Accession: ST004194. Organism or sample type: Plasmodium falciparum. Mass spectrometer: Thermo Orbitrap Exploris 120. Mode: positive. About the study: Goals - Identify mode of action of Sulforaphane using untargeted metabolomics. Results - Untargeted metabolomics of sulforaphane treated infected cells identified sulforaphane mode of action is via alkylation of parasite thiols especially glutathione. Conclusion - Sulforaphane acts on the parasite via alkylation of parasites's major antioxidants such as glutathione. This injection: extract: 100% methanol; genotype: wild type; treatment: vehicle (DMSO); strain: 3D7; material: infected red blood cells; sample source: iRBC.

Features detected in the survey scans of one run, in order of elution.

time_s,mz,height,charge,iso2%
172,768.816,1.2e6,-,-
172,610.087,1.1e6,-,-
172,744.134,1.0e6,-,-
173,628.489,2.1e6,-,-
173,668.422,1.8e6,-,-
173,684.731,1.4e6,-,-
173,743.577,1.3e6,-,-
173,631.900,1.2e6,-,-
173,749.472,1.2e6,-,-
173,725.456,1.1e6,-,-
173,78.287,6.7e5,-,-
174,644.500,1.8e6,-,-
174,618.792,1.3e6,-,-
174,640.406,1.2e6,-,-
174,714.074,1.0e6,-,-
174,761.530,9.6e5,-,-
175,654.515,1.6e6,-,-
176,671.424,1.8e6,-,-
176,792.553,1.7e6,-,-
176,720.053,1.1e6,-,-
176,796.499,1.0e6,-,-
176,785.742,8.8e5,-,-
176,814.559,8.4e5,-,-
176,733.618,7.6e5,-,-
176,760.489,6.7e5,-,-
176,697.440,6.5e5,-,-
177,291.253,1.8e6,-,-
177,813.133,1.1e6,-,-
177,681.031,9.5e5,-,-
177,656.080,8.1e5,-,-
178,87.512,2.2e6,-,-
178,78.176,1.9e6,-,-
178,648.319,1.8e6,-,-
178,671.523,1.7e6,-,-
178,702.743,1.6e6,-,-
178,690.323,1.6e6,-,-
178,646.632,1.3e6,-,-
178,710.226,1.2e6,-,-
178,690.563,1.1e6,-,-
178,303.289,7.4e5,-,-
178,769.593,5.3e5,-,-
179,702.844,1.5e6,-,-
179,794.607,1.1e6,-,-
179,718.573,1.0e6,-,-
179,730.594,8.3e5,-,-
179,711.347,7.5e5,-,-
180,662.719,9.3e5,-,-
180,725.532,7.7e5,-,-
180,665.865,6.2e5,-,-
180,734.613,7.5e5,-,-
180,823.605,6.6e5,-,-
180,350.327,6.5e5,-,-
180,391.284,5.9e5,-,-
181,668.330,1.5e6,-,-
181,717.591,1.3e6,-,-
181,724.456,9.5e5,-,-
182,308.280,2.1e6,-,-
182,447.383,6.2e5,-,-
183,623.495,1.5e6,-,-
183,739.466,1.2e6,-,-
183,754.029,7.6e5,-,-
183,291.217,7.3e5,-,-
183,829.517,7.0e5,-,-
183,378.358,6.6e5,-,-
183,608.386,6.5e5,-,-
184,664.419,1.5e6,-,-
184,675.648,1.5e6,-,-
184,648.228,1.1e6,-,-
184,719.577,8.1e5,-,-
184,332.280,4.4e5,-,-
185,698.239,1.7e6,-,-
185,760.513,9.8e5,-,-
185,837.547,4.3e5,-,-
186,672.126,8.1e5,-,-
186,644.226,6.8e5,-,-
187,729.591,1.8e6,-,-
187,641.517,1.3e6,-,-
187,661.418,9.2e5,-,-
187,670.980,7.8e5,-,-
187,658.917,7.5e5,-,-
187,688.344,7.1e5,-,-
187,652.139,6.3e5,-,-
187,707.046,6.0e5,-,-
187,700.664,5.8e5,-,-
188,720.354,7.1e5,-,-
188,705.445,6.7e5,-,-
188,732.588,6.4e5,-,-
188,72.081,5.4e5,-,-
188,804.554,4.4e5,-,-
189,695.327,1.3e6,-,-
189,710.226,9.9e5,-,-
189,719.898,9.0e5,-,-
189,718.594,7.1e5,-,-
190,760.643,1.6e6,-,-
190,428.373,1.5e6,-,-
190,628.398,1.0e6,-,-
190,690.769,7.0e5,-,-
190,524.371,2.1e6,1,-
190,151.096,1.5e6,-,-
190,666.199,1.2e6,-,-
